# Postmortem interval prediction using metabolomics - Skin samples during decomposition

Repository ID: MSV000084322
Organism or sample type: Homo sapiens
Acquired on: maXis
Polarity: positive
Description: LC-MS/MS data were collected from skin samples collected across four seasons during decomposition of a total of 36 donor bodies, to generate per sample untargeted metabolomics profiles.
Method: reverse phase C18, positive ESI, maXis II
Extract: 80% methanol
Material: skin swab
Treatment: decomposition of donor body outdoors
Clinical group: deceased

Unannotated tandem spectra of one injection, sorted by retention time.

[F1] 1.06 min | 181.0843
105.0559	14
109.0680	17
113.9658	13
123.0933	16
146.9671	7
159.9624	22
163.0464	14
165.0957	21
171.7957	13
177.9856	11
181.0827	100

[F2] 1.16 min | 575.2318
144.8369	10
189.0671	17
233.0192	16
233.0789	20
262.1118	11
289.0627	9
337.0419	11
337.1036	55
338.1138	16
365.1363	100
366.1091	13
366.1454	20
375.1273	12
489.0658	12

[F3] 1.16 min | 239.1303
163.0229	66
163.0659	100
163.1532	47
165.0731	49
175.0179	54
178.1062	75
178.9714	52
205.0754	42
208.0859	43
229.0783	15

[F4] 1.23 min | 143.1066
95.0869	29
97.0930	35
98.0659	35
106.9416	31
107.0836	93
125.0940	100
126.1017	32
129.0719	7

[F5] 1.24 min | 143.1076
85.0618	12
107.0774	21
107.0918	11
125.0612	8
125.0996	44
126.1007	9
131.9682	10
143.1046	100

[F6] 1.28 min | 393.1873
113.1263	14
163.0263	8
168.0426	17
183.1079	29
195.1033	10
207.0483	7
233.0736	100
235.0678	13
253.0571	10
254.0566	8
282.9927	7
303.1991	12
345.1578	8
346.9378	10

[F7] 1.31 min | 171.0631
108.0796	38
139.0426	100
163.0918	88

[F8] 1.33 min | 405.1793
183.1043	19
199.0568	13
200.0773	11
217.0788	35
227.0658	15
228.0349	14
233.0838	12
245.0683	66
246.0478	20
263.0343	13
263.0807	100
264.0873	16
359.1279	17
359.1729	36

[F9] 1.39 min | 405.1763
189.0404	11
199.0605	30
217.0731	14
218.0834	12
236.0842	13
245.0396	33
245.0690	100
246.0460	14
246.0718	9
247.0721	10
247.1067	11
263.0807	75
359.1818	25
360.1871	11

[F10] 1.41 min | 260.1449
97.0981	45
125.0949	100
143.1097	84
151.0439	54
171.0960	37
180.0753	58
180.1013	41
181.0588	49
205.0828	50
215.0330	32
218.0684	30
232.0039	45
242.0289	26
243.0328	29

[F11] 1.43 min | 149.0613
105.0204	8
105.0379	8
149.0586	100

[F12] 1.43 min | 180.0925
125.0893	81
133.0803	100
139.9619	66
141.0423	59
165.0694	21

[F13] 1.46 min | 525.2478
233.0575	5
245.1159	8
336.9932	6
337.1088	30
338.0983	7
352.9461	6
365.0635	13
365.1364	100
366.1377	22
367.1155	7
380.8658	7
498.4689	6
508.9892	6
522.6912	7

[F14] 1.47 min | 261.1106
179.1150	14
180.0963	4
217.1289	6
261.1082	100

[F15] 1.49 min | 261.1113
203.0154	58
204.0575	85
209.0599	55
233.0202	62
256.9584	100

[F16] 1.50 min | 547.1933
183.1044	5
228.9362	5
233.0330	6
233.0759	10
234.0770	4
337.1007	100
338.0878	12
338.1060	14
346.1323	5
351.2374	7
355.1219	6
383.0675	4
407.0664	6
544.1144	4

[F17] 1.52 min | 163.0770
105.0097	11
105.0257	19
163.0768	100

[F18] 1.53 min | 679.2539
337.1006	49
338.1022	15
339.1204	4
364.9986	3
365.1366	100
366.1413	21
366.1980	3
367.1258	6
367.1490	3

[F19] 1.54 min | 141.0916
87.9197	5
95.0797	12
97.0648	20
97.9941	6
98.0701	2
105.9398	10
113.0961	10
113.9653	9
123.0757	16
141.0932	100

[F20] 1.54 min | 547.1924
199.0706	6
203.0065	6
222.0447	5
233.0483	8
233.0791	11
300.1134	4
336.9953	7
337.1022	100
338.1081	39
355.0706	4
366.1482	5
371.1668	6
391.1759	6
407.0648	7

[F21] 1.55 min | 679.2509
262.1103	3
330.7612	3
337.0082	3
337.1046	66
338.0436	4
338.1059	13
339.1813	4
365.1364	100
366.1410	30
396.1334	4
480.9886	4
543.2537	4

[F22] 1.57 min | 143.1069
98.0613	18
107.0605	13
125.0805	10
125.1010	10
143.1089	100

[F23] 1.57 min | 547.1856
233.0809	22
274.0804	5
293.2119	4
317.0724	6
323.9737	4
327.1484	4
337.0035	4
337.0944	100
338.1123	35
340.1239	4
387.1280	5
389.0866	6
407.0530	5
521.3325	5

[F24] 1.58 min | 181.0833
97.9725	2
113.9665	3
141.9412	2
159.9588	2
165.0651	2
177.9764	2
181.0813	100

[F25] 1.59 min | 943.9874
105.0761	12
183.1056	100
339.1399	67
464.1206	20
504.9340	55
628.7751	55
641.0573	44
727.8853	21
826.9880	26

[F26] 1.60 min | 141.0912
95.0887	7
97.0525	24
97.0682	100
98.0708	38
131.9739	17

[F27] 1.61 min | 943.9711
337.0914	69
348.9655	74
417.0417	100
424.4534	58
464.0355	56
504.1010	25
504.8411	40
523.0137	47
647.0247	34
709.8680	55
773.1086	34

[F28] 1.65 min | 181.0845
74.8836	3
159.9740	4
162.0581	2
173.0500	1
181.0835	100

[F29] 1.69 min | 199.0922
97.0263	30
97.0642	22
106.0182	40
107.0486	44
135.9183	16
155.0679	27
163.1111	35
181.0883	100

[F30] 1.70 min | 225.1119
163.9413	29
179.9882	60
190.1307	76
197.1655	87
206.0781	100

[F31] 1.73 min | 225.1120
157.0916	23
163.0683	48
169.0943	61
195.0368	56
203.0502	64
207.0932	100
208.0763	81
209.1236	19

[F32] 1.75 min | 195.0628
177.0519	8
179.0593	12
187.8828	2
190.9146	6
195.0658	100

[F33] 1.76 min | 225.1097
105.1135	31
113.9603	85
164.1115	100
167.1138	77
183.1405	54
223.2105	56

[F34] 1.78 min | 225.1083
113.0634	3
127.0756	9
156.9808	7
172.9774	2
182.9829	10
190.0963	10
225.1112	100

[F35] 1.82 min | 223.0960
123.0808	84
133.0553	61
182.1224	23
183.0965	56
189.0985	100

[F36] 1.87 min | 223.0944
85.0625	4
95.0849	2
191.1779	5
223.0938	100

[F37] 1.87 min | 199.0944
97.0514	20
105.0177	27
135.9566	9
153.0825	21
176.9668	17
181.0751	13
181.0929	20
199.0925	100

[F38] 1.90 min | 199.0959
94.0644	8
127.0823	7
165.0918	2
181.0127	9
181.0863	11
183.0905	17
199.0929	100

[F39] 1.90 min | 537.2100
173.0915	4
179.0067	3
223.0983	6
225.1084	13
336.9556	3
337.1064	100
338.1096	31
339.1084	5
365.1259	4
535.1683	4

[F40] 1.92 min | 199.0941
96.0471	9
101.0595	10
125.0908	12
169.9588	7
181.0839	26
181.1171	9
182.0726	12
183.0937	34
189.0414	15
199.0924	100

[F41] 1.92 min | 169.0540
109.0295	13
109.0560	16
109.0697	79
109.0916	27
110.0698	73
141.0331	51
141.0541	100
151.0755	52

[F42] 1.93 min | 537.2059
225.1113	14
226.1151	3
337.1066	100
338.1145	21
339.0928	7

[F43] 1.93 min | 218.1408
87.0393	11
95.0870	11
105.0311	12
141.0934	8
144.0809	10
155.1090	11
165.1003	11
181.0822	9
183.0456	8
183.1020	100
184.0754	13
200.1011	11
201.1124	19
202.1051	8

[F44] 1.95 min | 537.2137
225.1097	14
337.1049	100
338.1095	16
365.1424	4

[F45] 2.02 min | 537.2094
221.0777	4
225.1104	10
239.0568	3
291.0882	8
303.0905	5
337.1060	100
338.1119	12
339.1075	4
365.1264	6

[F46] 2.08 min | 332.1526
105.0342	14
137.0616	4
149.0626	100
150.0633	8
151.0676	5
151.0970	4
167.0674	13
187.0877	8
229.1123	5
235.0531	4
279.1610	4
283.0706	4
315.1288	8
330.2279	4

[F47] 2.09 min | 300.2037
111.0483	7
129.0559	7
133.0881	9
177.1140	6
203.0481	9
220.0628	10
227.0837	7
235.2222	6
240.1257	8
267.0804	7
283.0343	8
283.1176	9
283.1769	100
284.1773	22

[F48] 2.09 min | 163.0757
105.0148	31
105.0361	100
121.0648	28
125.0661	17

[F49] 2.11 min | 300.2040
89.0604	13
105.0362	7
125.0907	7
133.0868	7
151.0375	5
169.0113	5
177.1142	7
239.0954	6
281.1437	7
283.1270	13
283.1711	100
284.1797	39
291.0666	6
296.0846	5

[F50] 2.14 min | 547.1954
149.0599	5
160.0417	5
160.9962	6
187.0842	5
233.0628	7
235.0878	6
249.1105	11
329.0930	6
337.1024	100
338.1100	30
342.9077	5
365.1027	5
365.1366	8
366.1263	6

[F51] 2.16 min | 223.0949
151.0423	5
154.0731	7
181.0879	5
181.1313	6
195.0273	5
201.0294	7
207.0983	6
215.0251	4
223.0930	100

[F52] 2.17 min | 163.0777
105.0195	7
105.0385	7
106.0237	6
106.0385	10
145.0706	9
147.0815	11
163.0769	100

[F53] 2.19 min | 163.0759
105.0335	22
163.0752	100

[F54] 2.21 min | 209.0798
105.0337	7
125.0596	6
149.0608	13
151.1080	5
163.0302	5
177.0306	8
177.0619	4
178.0641	10
181.0887	9
182.1091	4
192.0615	5
194.0431	9
194.0601	13
209.0770	100

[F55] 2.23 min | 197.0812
86.0625	6
95.0496	6
99.0436	5
110.0323	7
125.0606	6
151.0410	30
151.0845	5
152.0640	4
170.0927	5
179.0677	21
181.0665	9
181.0901	24
182.0524	10
197.0836	100

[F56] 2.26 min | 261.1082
109.0645	54
117.0580	86
128.0804	70
167.1116	62
171.1183	74
186.1118	56
187.0724	48
191.1037	64
206.0878	44
207.1044	100
209.1017	52
213.1042	64
227.1422	52
253.0534	43

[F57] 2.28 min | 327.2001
89.0556	34
95.0517	18
107.0506	24
133.0740	31
133.0882	59
177.1179	100
179.0667	19
195.1062	23
239.1593	23
251.0915	19
285.2737	18
293.1603	18
307.0656	24
319.1238	22

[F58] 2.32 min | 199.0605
95.0878	24
125.0158	20
135.0809	25
139.0710	35
140.0453	100
141.0922	24
153.0990	23
155.0624	29
155.0796	26
171.0767	29
173.0773	48
181.0449	53
181.0829	69
183.1389	27

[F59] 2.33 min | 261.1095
95.0900	35
153.0938	45
175.0637	35
200.1365	38
216.1525	42
220.0302	43
221.0490	100
224.1270	29
225.1159	38
227.0258	41
227.1287	34
242.1086	29
244.1332	32
245.0952	31

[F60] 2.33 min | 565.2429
124.0467	3
251.0415	4
251.1270	100
252.1338	12
253.1362	3
305.1220	3
307.1088	5
337.0971	11
338.1063	4
340.0952	3
365.1414	7
385.1591	3

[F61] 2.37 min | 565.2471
167.0726	7
217.0873	5
231.0711	4
233.0905	5
251.0253	4
251.1274	100
252.1278	19
283.1597	5
303.0880	5
337.1063	44
338.1053	16
339.1441	6
339.1861	4
365.1379	6

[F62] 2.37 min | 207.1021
107.0882	8
109.0994	12
149.1347	10
153.0882	7
162.1007	9
167.0491	9
189.1321	10
190.1199	9
191.1187	7
192.1389	8
207.0997	100

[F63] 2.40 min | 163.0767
105.0315	100
126.9982	9
144.9878	30

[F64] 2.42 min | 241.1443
97.0507	40
99.0235	40
123.1220	42
128.0171	38
141.0839	37
149.1104	36
169.0505	63
172.0327	48
195.0278	43
207.1182	55
207.1377	100
223.1306	40
224.1339	37
237.0985	45

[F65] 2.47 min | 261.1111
95.0479	12
140.0407	12
167.0628	10
202.0588	11
204.0452	10
207.1162	12
209.1100	11
213.0667	11
221.1301	11
225.0864	12
225.1487	18
241.0512	12
243.1553	10
261.1140	100

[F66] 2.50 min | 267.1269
107.0873	16
147.0295	14
147.0892	15
159.0751	15
161.0625	18
175.0799	15
175.0945	15
189.0490	26
189.0938	16
226.9960	19
249.0783	15
249.1142	100
250.1139	15
251.1284	17

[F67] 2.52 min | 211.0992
99.0793	10
105.0357	9
106.0322	9
123.1205	11
124.1275	9
149.0178	12
149.0637	100
150.0668	20
154.0258	9
192.0711	10
193.1241	22
193.1525	9
195.1043	13
211.0961	23

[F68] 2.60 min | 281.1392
91.0503	5
101.0599	5
125.0972	5
143.0768	5
153.1256	4
207.1576	6
209.1101	4
217.0260	5
241.0686	6
263.1357	5
264.2495	5
265.1322	8
279.0900	5
281.1369	100

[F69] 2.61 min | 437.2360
103.0418	12
209.0756	10
209.1019	11
227.0951	10
241.0598	10
249.0270	13
249.0688	15
253.0879	12
266.1520	10
267.1482	12
295.1151	15
305.0769	10
345.0655	11
437.2296	100

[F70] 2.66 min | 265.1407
107.0863	3
179.0821	3
183.0614	3
189.0522	2
191.0464	2
197.0044	2
207.1008	28
208.1038	4
210.1511	3
215.0278	4
247.1374	3
249.0831	2
249.1131	11
265.1390	100

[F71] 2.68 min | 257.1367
133.0399	4
143.1059	4
158.1008	4
159.1176	4
165.0838	5
177.0852	4
178.1689	4
189.1060	7
217.0410	4
238.1434	6
239.1384	10
240.1346	6
241.0939	4
257.1336	100

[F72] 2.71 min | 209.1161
123.0796	7
123.1220	6
135.0763	7
141.0854	6
148.0580	5
149.0614	21
151.1129	7
163.0768	6
165.0881	8
174.1475	5
182.0865	5
191.0830	6
193.0823	5
209.1146	100

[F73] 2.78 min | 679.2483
179.1006	3
323.1581	3
331.1527	4
337.1050	75
338.0662	5
338.1065	11
339.1082	6
365.1351	100
366.0886	6
366.1411	29
367.1314	7
367.1654	5
367.1949	4
677.2917	4

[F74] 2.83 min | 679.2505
155.1459	4
189.0526	3
337.0120	4
337.1045	53
338.1042	13
351.1647	4
365.1385	100
366.1429	41
367.1360	5
407.1482	3
484.1240	3

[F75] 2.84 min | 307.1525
121.0388	5
127.0446	10
133.0971	7
135.1024	6
191.1471	6
203.1114	6
208.1030	7
231.0604	8
235.0262	6
250.1206	7
283.0316	5
290.1657	5
291.1942	6
307.1532	100

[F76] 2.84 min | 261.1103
85.0874	94
106.0325	53
149.0856	90
155.1064	73
163.0115	68
183.1039	54
186.0109	75
203.0121	76
207.0619	54
208.1399	66
209.1530	100
225.1600	76
235.0972	63
251.0833	56

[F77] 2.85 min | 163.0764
105.0359	100
107.0440	16
116.0496	5
131.0314	10
137.0994	13

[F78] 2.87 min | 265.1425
123.0704	3
133.1055	3
145.0588	3
159.0816	10
164.9341	3
187.0725	3
189.1077	3
199.0798	3
207.1037	3
231.0934	3
231.1386	4
248.1242	4
249.1094	74
265.1455	100

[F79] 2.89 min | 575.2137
181.0441	12
225.0791	10
233.0628	10
249.1172	11
261.1145	16
323.1295	13
337.1046	73
338.0996	11
365.0996	25
365.1357	76
366.1445	20
413.1491	13
413.1799	11
575.2193	100

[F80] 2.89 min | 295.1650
115.0567	48
121.0717	52
133.0666	49
139.0516	49
155.1091	100
171.1035	60
199.1055	48
209.1245	50
217.0797	56
218.1570	60
236.0955	51
255.1127	51
279.1179	72
281.9787	54

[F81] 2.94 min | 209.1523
99.0709	43
105.0358	74
112.9916	33
121.0866	35
123.0775	58
124.0869	47
127.0766	38
146.0969	38
149.0603	100
149.0982	43
151.1160	53
173.1269	44
175.0477	34
193.1120	37

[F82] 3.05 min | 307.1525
105.0359	2
137.0744	2
167.0618	2
173.0611	2
182.0495	2
209.1723	2
213.1652	3
231.0946	3
247.1067	3
251.2062	4
271.1424	2
289.1186	3
305.1350	3
307.1534	100

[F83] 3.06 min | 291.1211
101.0973	10
165.0954	4
175.0274	4
201.0463	3
201.1676	3
211.1486	4
237.1443	7
246.1230	4
271.1676	5
275.1254	3
281.1440	4
285.0316	5
289.1447	5
291.1205	100

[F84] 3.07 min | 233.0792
101.0393	1
145.0525	1
151.1054	1
155.0598	1
157.0900	2
173.0696	2
175.0965	1
189.0504	2
195.0588	1
205.0879	4
209.0799	2
215.1066	2
215.1286	5
233.0805	100

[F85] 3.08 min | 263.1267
109.0858	5
111.0460	5
133.0881	5
166.0957	5
167.1000	5
173.0623	6
205.0301	5
205.0869	5
227.1244	5
227.1659	15
235.0940	9
245.1249	8
247.1422	5
263.1268	100

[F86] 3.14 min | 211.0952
81.0657	6
98.9851	43
105.0054	4
105.0362	6
149.0185	5
149.0627	69
153.1030	5
155.0460	5
182.1005	6
193.0830	8
193.1211	5
195.1001	5
195.1183	5
211.0940	100

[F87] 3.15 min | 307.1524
107.0537	2
121.1057	2
163.1121	2
181.0579	2
223.1254	2
232.9024	2
233.1498	2
272.1801	2
288.1376	2
289.0865	2
289.1347	3
289.1864	2
305.1366	8
307.1508	100

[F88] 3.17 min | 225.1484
99.0425	9
109.0656	6
119.0769	4
133.0946	8
139.1149	4
141.0844	4
151.1111	8
169.1098	4
179.1086	5
185.1231	4
191.1257	7
207.1311	25
209.1563	12
225.1452	100

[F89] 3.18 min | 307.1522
155.1000	3
172.8109	4
173.1346	3
176.1471	4
191.1033	4
209.1115	3
215.0187	3
273.1116	4
281.1691	3
291.1340	11
291.1959	4
303.0725	4
305.1579	5
307.1508	100

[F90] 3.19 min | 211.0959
98.9796	9
105.0356	23
109.0677	9
149.0076	9
149.0596	61
150.0622	27
152.1549	9
155.0364	9
161.9944	10
167.0640	9
182.0941	11
192.1398	14
193.0927	18
211.0937	100

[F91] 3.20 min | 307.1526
121.1032	5
137.0616	5
163.0798	4
167.0771	5
174.1233	4
223.0894	5
246.1480	4
269.1623	6
272.1228	4
291.1223	6
291.1483	6
305.1041	5
305.1375	8
307.1519	100
